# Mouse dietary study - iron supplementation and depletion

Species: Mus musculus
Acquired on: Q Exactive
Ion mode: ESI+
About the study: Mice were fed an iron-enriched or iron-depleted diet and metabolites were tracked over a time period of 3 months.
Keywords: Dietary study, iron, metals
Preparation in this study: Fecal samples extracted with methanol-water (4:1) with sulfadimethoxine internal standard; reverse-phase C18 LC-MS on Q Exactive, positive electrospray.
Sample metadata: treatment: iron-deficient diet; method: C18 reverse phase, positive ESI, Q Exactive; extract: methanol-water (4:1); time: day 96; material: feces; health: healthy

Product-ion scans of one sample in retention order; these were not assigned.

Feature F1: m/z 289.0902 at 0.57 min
84.0814, int 4
87.9778, int 3
89.0422, int 2
90.9773, int 56
97.0292, int 2
127.0390, int 4
130.0862, int 2
159.0282, int 2
175.1197, int 2
185.0423, int 2
220.9350, int 20
237.9086, int 2
243.1346, int 2
253.0689, int 2
257.0641, int 2
271.0785, int 7
272.1349, int 2
289.0900, int 100

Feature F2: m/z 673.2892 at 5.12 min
86.0972, int 3
164.0711, int 3
178.1764, int 2
180.1022, int 3
256.2664, int 2
271.1452, int 4
285.1606, int 9
309.2008, int 3
309.2320, int 3
337.7474, int 2
343.1656, int 34
344.1735, int 100
469.2575, int 6
516.9802, int 2
548.2073, int 11
673.2916, int 46

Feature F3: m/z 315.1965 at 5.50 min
81.0704, int 41
95.0861, int 23
105.0701, int 18
107.0860, int 14
131.0856, int 14
133.0649, int 20
133.1016, int 35
157.1014, int 15
159.1170, int 34
195.1171, int 22
211.1495, int 14
215.1796, int 81
233.1183, int 20
251.1799, int 62
269.1903, int 28
279.1743, int 16
297.1851, int 100
315.1992, int 76

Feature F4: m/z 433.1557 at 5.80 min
84.9604, int 12
89.0603, int 3
267.1752, int 7
291.0992, int 3
309.2694, int 4
323.1339, int 3
325.1469, int 14
343.1581, int 12
351.1272, int 35
353.1436, int 11
357.1394, int 7
369.1374, int 41
371.1541, int 6
387.0972, int 2
387.1479, int 7
415.1434, int 14
433.1541, int 100

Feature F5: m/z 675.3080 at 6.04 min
122.0605, int 3
180.1021, int 100
204.0327, int 2
303.1711, int 6
305.1858, int 2
345.1808, int 6
383.1275, int 75
470.2661, int 15

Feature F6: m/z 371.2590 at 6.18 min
95.0862, int 16
119.0860, int 12
145.1011, int 13
147.1172, int 13
157.1017, int 14
159.1171, int 19
175.1123, int 12
197.1328, int 14
211.1484, int 30
225.1646, int 10
252.1879, int 17
253.1950, int 17
270.1974, int 11
271.2066, int 11
335.2382, int 24
353.1728, int 17
353.2478, int 100
371.2553, int 88

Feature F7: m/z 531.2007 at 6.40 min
142.9389, int 100
411.2512, int 42
433.2348, int 2
531.2008, int 91

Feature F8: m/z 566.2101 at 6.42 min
409.2051, int 10
427.2161, int 62
445.2268, int 100
463.2384, int 7
525.1835, int 52
543.1946, int 62
566.2055, int 2

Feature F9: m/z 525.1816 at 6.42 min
158.9664, int 3
172.9961, int 2
409.2087, int 12
427.2161, int 67
445.2268, int 100
463.2357, int 5
525.1833, int 40

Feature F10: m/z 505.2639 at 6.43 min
318.2305, int 2
336.2406, int 15
353.2471, int 3
354.2513, int 45
371.2583, int 6
372.2620, int 100
390.2727, int 6
407.3003, int 3
425.3095, int 28

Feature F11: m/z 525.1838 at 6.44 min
326.2965, int 3
409.2051, int 14
427.2161, int 76
445.2264, int 100
463.2363, int 8
517.6318, int 3
525.1820, int 45

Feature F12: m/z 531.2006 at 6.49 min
142.9389, int 100
309.2869, int 3
411.2510, int 46
485.2509, int 3
531.2016, int 80

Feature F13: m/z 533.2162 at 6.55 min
142.9389, int 100
413.2668, int 13
417.2391, int 2
533.2170, int 23

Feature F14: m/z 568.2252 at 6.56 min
393.2104, int 26
411.2212, int 65
429.2315, int 46
447.2423, int 41
465.2528, int 7
491.1774, int 8
509.1885, int 16
527.1992, int 100
545.2097, int 24
568.2254, int 2

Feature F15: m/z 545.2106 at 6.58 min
95.8690, int 6
168.9847, int 7
180.9752, int 6
250.2623, int 6
323.0451, int 6
393.2109, int 20
411.2227, int 62
429.2326, int 39
447.2417, int 45
491.1785, int 9
509.1876, int 11
527.2004, int 100
527.3290, int 12
545.2072, int 18

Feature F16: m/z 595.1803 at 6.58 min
161.0542, int 2
244.1655, int 3
312.2162, int 3
393.2123, int 5
411.2210, int 25
429.2315, int 14
430.8764, int 3
447.2432, int 10
465.2521, int 4
513.1575, int 9
531.1689, int 26
549.1812, int 100
567.1907, int 19
590.2156, int 3

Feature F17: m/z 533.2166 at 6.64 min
142.9389, int 100
413.2666, int 13
417.2383, int 2
533.2169, int 24

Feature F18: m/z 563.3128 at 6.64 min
164.9884, int 1
193.9074, int 2
358.7412, int 2
394.2817, int 3
412.2938, int 7
426.4380, int 2
430.2474, int 3
430.3037, int 31
483.3496, int 16
509.1151, int 2
563.3187, int 100

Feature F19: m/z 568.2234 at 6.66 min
88.0339, int 3
116.0716, int 4
126.8518, int 3
201.0796, int 3
222.1077, int 3
357.8747, int 3
393.2116, int 33
411.2210, int 100
429.2314, int 79
447.2430, int 44
454.2607, int 9
470.2959, int 12
488.3070, int 34
491.1782, int 11
509.1874, int 26
527.1989, int 83
545.2095, int 27

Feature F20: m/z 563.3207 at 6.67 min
80.0233, int 2
88.0263, int 2
176.9631, int 2
251.2601, int 2
277.0334, int 2
277.0903, int 2
412.2931, int 5
430.3030, int 23
483.3516, int 13
517.2346, int 4
563.3187, int 100

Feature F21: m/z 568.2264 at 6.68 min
303.1280, int 2
393.2108, int 35
411.2212, int 100
429.2316, int 69
447.2431, int 32
454.2619, int 5
465.2532, int 3
470.2959, int 6
488.3099, int 11
491.1791, int 10
509.1879, int 30
522.2457, int 3
527.1993, int 61
545.2102, int 41
550.2164, int 2
568.2265, int 3

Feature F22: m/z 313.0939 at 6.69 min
81.0707, int 4
84.9603, int 5
118.8509, int 5
119.0861, int 13
133.1014, int 6
169.1018, int 5
171.0791, int 5
171.1174, int 9
192.9115, int 9
220.9056, int 7
225.8898, int 5
230.1987, int 4
248.9012, int 10
249.1645, int 8
266.9121, int 9
267.1747, int 13
313.0950, int 100

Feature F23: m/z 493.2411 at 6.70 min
159.1173, int 5
220.9352, int 3
255.2101, int 2
288.9233, int 4
309.2588, int 2
337.2516, int 3
342.2877, int 4
355.2645, int 22
373.2746, int 12
411.2220, int 9
429.2319, int 6
447.2425, int 100
452.2473, int 2
465.2536, int 27
488.2639, int 2

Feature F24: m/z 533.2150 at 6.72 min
142.9389, int 100
413.2665, int 9
533.2179, int 30

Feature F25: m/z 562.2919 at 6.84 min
75.0271, int 69
92.0536, int 20
174.0952, int 12
209.1329, int 11
213.1638, int 8
227.1434, int 9
227.1801, int 7
319.2430, int 21
337.2531, int 41
380.2944, int 6
383.2941, int 6
411.2880, int 12
428.2989, int 100
429.3001, int 70
446.3098, int 25
464.3190, int 10
482.3477, int 38
516.2335, int 9

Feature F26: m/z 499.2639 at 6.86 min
90.9774, int 34
417.2395, int 2
431.2776, int 33
453.2596, int 100

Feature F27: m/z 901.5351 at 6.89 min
387.2203, int 2
393.2123, int 4
411.2212, int 17
429.2318, int 30
447.2426, int 79
465.2531, int 100
483.2638, int 3
488.2690, int 3
855.5298, int 40
873.5348, int 7

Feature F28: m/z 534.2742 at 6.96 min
326.2115, int 3
344.2225, int 15
362.2331, int 65
387.2191, int 2
393.2102, int 4
411.2209, int 17
417.2294, int 2
429.2314, int 28
447.2423, int 78
465.2532, int 100
483.2603, int 9
488.2664, int 4
493.2482, int 8
511.2590, int 17

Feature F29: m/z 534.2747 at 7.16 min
262.9230, int 3
411.2215, int 11
429.2320, int 27
447.2423, int 52
465.2530, int 100
483.2636, int 30
488.2666, int 4
493.2479, int 14
511.2591, int 22

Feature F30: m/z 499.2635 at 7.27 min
90.9773, int 18
158.9643, int 5
226.9523, int 3
256.0173, int 2
309.2760, int 2
347.4178, int 2
384.8125, int 2
431.2769, int 20
435.2469, int 3
453.2595, int 100

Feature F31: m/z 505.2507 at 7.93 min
90.9773, int 19
391.1743, int 3
437.2641, int 100
505.2490, int 21

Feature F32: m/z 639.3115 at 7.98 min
78.0209, int 3
210.0514, int 4
211.0582, int 9
212.0661, int 28
224.0660, int 100
243.0482, int 3
309.3313, int 3
313.1526, int 17
315.1689, int 8
335.1342, int 89
335.1754, int 4
337.1502, int 35
347.1345, int 28
476.3359, int 3
567.2078, int 3
619.3047, int 6
639.3144, int 38

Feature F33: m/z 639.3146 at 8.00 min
171.0928, int 3
210.0516, int 5
211.0586, int 9
212.0669, int 25
224.0662, int 100
313.1524, int 19
315.1685, int 15
335.1346, int 87
337.1190, int 3
337.1511, int 32
347.1352, int 36
349.1504, int 4
366.8849, int 4
619.3041, int 7
632.6783, int 3
639.3124, int 41

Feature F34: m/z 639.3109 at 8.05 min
165.0919, int 2
210.0507, int 5
211.0584, int 6
212.0660, int 32
224.0661, int 100
313.1522, int 19
315.1687, int 10
335.1344, int 94
337.1503, int 29
347.1347, int 30
349.1505, int 6
366.8856, int 3
435.2430, int 3
477.5398, int 2
514.2315, int 3
588.1978, int 2
619.3100, int 3
639.3122, int 36

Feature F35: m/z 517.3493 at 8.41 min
183.1003, int 2
300.2249, int 2
430.2362, int 5
447.2423, int 3
448.2463, int 22
465.2527, int 2
466.2548, int 16
475.3309, int 2
499.3421, int 18
517.3513, int 100

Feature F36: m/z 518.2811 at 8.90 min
395.2260, int 4
413.2365, int 24
431.2479, int 78
449.2583, int 100
467.2687, int 39
472.2706, int 3
477.2515, int 3
495.2639, int 19
500.3372, int 3
518.2835, int 2

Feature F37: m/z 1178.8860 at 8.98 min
107.0860, int 3
121.1014, int 4
135.1169, int 5
189.1647, int 4
195.1386, int 3
215.1796, int 6
221.1552, int 5
243.2111, int 5
321.2591, int 4
322.2604, int 3
339.2667, int 11
340.2717, int 7
357.2346, int 5
357.2792, int 100
358.2412, int 4
358.2828, int 58
375.2887, int 7
376.2918, int 3

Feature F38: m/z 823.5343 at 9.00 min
262.7497, int 5
395.2207, int 5
413.2385, int 35
431.2486, int 67
449.2582, int 100
467.2675, int 15
478.1868, int 5
703.3073, int 5
823.5416, int 54

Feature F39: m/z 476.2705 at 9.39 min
85.1018, int 2
89.0604, int 16
120.9664, int 10
133.0861, int 11
145.9985, int 3
149.0965, int 2
176.9930, int 3
177.1125, int 3
195.0037, int 6
313.2742, int 32
353.2669, int 3
415.2220, int 21
433.2332, int 100
476.2719, int 20

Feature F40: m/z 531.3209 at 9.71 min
85.0100, int 1
144.1228, int 1
155.9525, int 1
200.9529, int 2
215.0467, int 1
259.0739, int 2
337.2782, int 1
430.2753, int 13
455.2687, int 10
484.4742, int 1
487.2955, int 12
494.1093, int 1
531.3219, int 100

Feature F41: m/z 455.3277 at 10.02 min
83.0862, int 1
95.0862, int 1
109.1016, int 2
115.0371, int 32
123.1168, int 1
147.1171, int 1
151.0760, int 1
203.1437, int 1
363.2860, int 4
413.3441, int 1
437.3398, int 1
455.3305, int 100

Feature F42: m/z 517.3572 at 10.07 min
96.0501, int 2
219.0629, int 3
251.0307, int 3
321.2769, int 7
337.2729, int 11
473.3566, int 3
483.3424, int 6
484.3516, int 9
499.3377, int 24
517.3499, int 100

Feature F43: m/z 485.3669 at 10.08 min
187.0369, int 24
321.2766, int 29
467.3504, int 1
485.3680, int 100

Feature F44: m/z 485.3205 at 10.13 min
187.0369, int 75
321.2767, int 100
485.3242, int 89

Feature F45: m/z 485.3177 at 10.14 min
187.0369, int 68
321.2767, int 100
485.3218, int 81

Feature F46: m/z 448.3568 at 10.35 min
81.0704, int 4
95.0864, int 4
109.1017, int 7
149.0966, int 4
150.0679, int 19
151.0755, int 89
152.0834, int 8
164.0838, int 6
165.0914, int 7
171.0807, int 66
172.0841, int 38
177.0913, int 6
189.0914, int 5
191.1067, int 31
407.3319, int 5
412.3329, int 31
430.3447, int 100
448.3545, int 12

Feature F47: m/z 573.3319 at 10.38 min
120.9666, int 19
138.0530, int 1
158.0252, int 3
164.0086, int 26
195.0511, int 2
196.0595, int 2
205.0586, int 2
210.0614, int 1
242.0451, int 3
257.0568, int 2
267.0952, int 5
281.0568, int 2
299.0685, int 3
301.0834, int 8
529.3098, int 6
532.3537, int 2
555.3250, int 2
573.3332, int 100

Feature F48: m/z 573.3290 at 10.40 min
81.0707, int 3
120.9665, int 69
158.0242, int 3
164.0085, int 100
200.9520, int 4
205.0590, int 4
242.0468, int 4
257.0555, int 3
267.0956, int 4
299.0687, int 2
301.0832, int 7
529.3051, int 3
532.3505, int 5
555.3118, int 3
573.3324, int 95

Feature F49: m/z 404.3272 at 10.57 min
85.0457, int 2
90.9773, int 14
109.1019, int 4
120.0812, int 60
136.0885, int 4
158.1961, int 3
158.9645, int 11
164.0833, int 36
165.0912, int 79
166.0860, int 43
168.1015, int 3
205.1234, int 8
226.9534, int 4
278.0435, int 2
309.3051, int 3
336.2590, int 9
404.3288, int 100

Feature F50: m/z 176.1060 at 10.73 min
82.0532, int 7
93.0454, int 5
94.0532, int 15
95.0609, int 4
108.0687, int 5
109.0400, int 2
134.0715, int 48
135.0793, int 100
136.0745, int 3
153.0899, int 3
176.1060, int 40

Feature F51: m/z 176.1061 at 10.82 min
82.0532, int 7
93.0453, int 4
94.0532, int 14
95.0609, int 4
108.0687, int 4
109.0401, int 2
134.0715, int 44
135.0793, int 100
136.0746, int 3
153.0898, int 3
176.1060, int 42

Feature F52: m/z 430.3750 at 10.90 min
81.0707, int 2
137.0965, int 3
164.0834, int 3
165.0914, int 100
166.0948, int 55
167.0972, int 2
179.1069, int 2
205.1228, int 6
206.1263, int 6
430.3735, int 10

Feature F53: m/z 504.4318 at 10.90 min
164.0835, int 14
165.0912, int 28
205.1224, int 5
427.3569, int 2
428.3655, int 100
446.3736, int 5

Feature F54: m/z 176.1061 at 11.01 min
82.0532, int 8
93.0453, int 4
94.0531, int 15
95.0609, int 4
108.0686, int 5
109.0401, int 2
134.0715, int 47
135.0793, int 100
136.0745, int 3
153.0897, int 4
176.1059, int 42

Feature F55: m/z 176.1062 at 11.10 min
82.0532, int 8
93.0453, int 4
94.0531, int 13
95.0609, int 4
108.0687, int 4
109.0401, int 3
134.0715, int 43
135.0793, int 100
136.0745, int 3
153.0897, int 4
176.1059, int 42

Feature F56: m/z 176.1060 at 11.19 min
82.0532, int 7
93.0453, int 4
94.0531, int 13
95.0609, int 4
108.0687, int 4
109.0401, int 2
134.0715, int 43
135.0792, int 100
136.0745, int 2
153.0898, int 4
176.1059, int 42

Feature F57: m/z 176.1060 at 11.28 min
82.0532, int 7
93.0453, int 4
94.0531, int 13
95.0609, int 4
108.0686, int 5
109.0401, int 3
134.0715, int 44
135.0792, int 100
136.0746, int 2
153.0897, int 4
176.1059, int 43

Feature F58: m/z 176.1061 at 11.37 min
82.0532, int 6
93.0453, int 4
94.0531, int 13
95.0609, int 3
108.0686, int 4
109.0400, int 2
134.0715, int 43
135.0792, int 100
153.0897, int 4
176.1058, int 43

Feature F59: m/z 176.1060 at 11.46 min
82.0532, int 6
93.0453, int 4
94.0531, int 13
95.0609, int 4
108.0687, int 4
109.0401, int 2
134.0716, int 44
135.0793, int 100
136.0745, int 2
153.0898, int 4
176.1060, int 42

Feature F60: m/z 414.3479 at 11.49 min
90.9774, int 3
109.1020, int 2
122.0732, int 4
150.0677, int 17
151.0756, int 85
152.0834, int 9
164.0837, int 5
165.0908, int 6
166.0943, int 3
175.0760, int 2
177.0912, int 2
189.0916, int 3
191.1071, int 25
203.1071, int 2
205.1226, int 4
414.3495, int 100

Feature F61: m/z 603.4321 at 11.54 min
77.9696, int 5
81.0705, int 3
89.9695, int 2
103.9850, int 6
107.0859, int 2
116.9928, int 9
131.0083, int 5
145.0241, int 3
173.0558, int 2
174.0630, int 2
253.1172, int 4
267.1337, int 38
281.1497, int 4
309.3125, int 2
323.1959, int 3
324.2041, int 46
325.2108, int 4
603.4342, int 100

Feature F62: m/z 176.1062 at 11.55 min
82.0533, int 6
93.0454, int 4
94.0532, int 14
95.0610, int 3
108.0688, int 4
109.0402, int 2
134.0716, int 45
135.0794, int 100
153.0898, int 4
176.1060, int 40

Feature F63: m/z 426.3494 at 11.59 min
81.0706, int 4
95.0862, int 9
109.1020, int 2
136.0886, int 3
137.0965, int 2
137.1329, int 4
164.0836, int 24
165.0914, int 100
166.0952, int 4
203.1071, int 3
205.1228, int 10
426.3500, int 76

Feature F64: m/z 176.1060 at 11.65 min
82.0532, int 5
93.0453, int 4
94.0531, int 14
95.0609, int 3
108.0687, int 4
109.0401, int 3
134.0715, int 44
135.0793, int 100
153.0898, int 4
176.1059, int 41

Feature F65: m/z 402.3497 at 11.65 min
83.0863, int 3
85.1018, int 1
97.1017, int 2
108.0575, int 2
111.1174, int 2
121.0654, int 2
136.0522, int 19
137.0600, int 44
138.0679, int 29
149.0599, int 2
150.0678, int 13
163.0755, int 6
177.0913, int 61
191.1069, int 3
192.1149, int 2
402.3497, int 100

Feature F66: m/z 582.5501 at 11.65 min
82.0657, int 3
95.0860, int 2
121.1016, int 2
252.2690, int 14
264.2690, int 100
282.2798, int 9
516.5120, int 3
528.5165, int 4
546.5254, int 4
564.5353, int 8

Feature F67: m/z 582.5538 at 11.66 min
81.0707, int 2
82.0659, int 3
121.1016, int 2
252.2692, int 12
264.2690, int 100
282.2798, int 12
516.5184, int 2
528.5143, int 5
546.5256, int 6
564.5363, int 8

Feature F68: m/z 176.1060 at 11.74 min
82.0532, int 6
93.0453, int 4
94.0532, int 13
95.0610, int 3
108.0687, int 4
109.0401, int 2
134.0716, int 44
135.0793, int 100
153.0898, int 4
176.1059, int 42

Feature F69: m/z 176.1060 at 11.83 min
82.0532, int 6
93.0453, int 4
94.0532, int 14
95.0609, int 3
108.0687, int 4
109.0401, int 3
134.0716, int 44
135.0793, int 100
153.0898, int 4
176.1059, int 41

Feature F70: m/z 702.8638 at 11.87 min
90.9773, int 40
158.9644, int 53
226.9518, int 100
294.9395, int 5
362.9272, int 17
430.9143, int 5

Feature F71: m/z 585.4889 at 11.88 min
81.0708, int 2
90.9775, int 3
96.9164, int 2
183.1202, int 3
185.0008, int 2
195.0988, int 10
235.1308, int 15
485.3990, int 3
549.5428, int 3
585.4871, int 100

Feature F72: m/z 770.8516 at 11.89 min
90.9773, int 36
158.9644, int 56
226.9518, int 100
294.9399, int 6
362.9263, int 23
430.9151, int 12
634.4319, int 2

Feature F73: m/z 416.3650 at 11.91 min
122.0729, int 3
123.0807, int 2
150.0677, int 25
151.0755, int 100
152.0834, int 10
164.0834, int 6
177.0912, int 4
191.1068, int 29
205.1225, int 2
416.3652, int 95

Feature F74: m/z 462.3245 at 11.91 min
236.0706, int 2
251.0815, int 12
264.0889, int 5
306.1360, int 4
334.1740, int 5
363.2068, int 100
462.3243, int 37
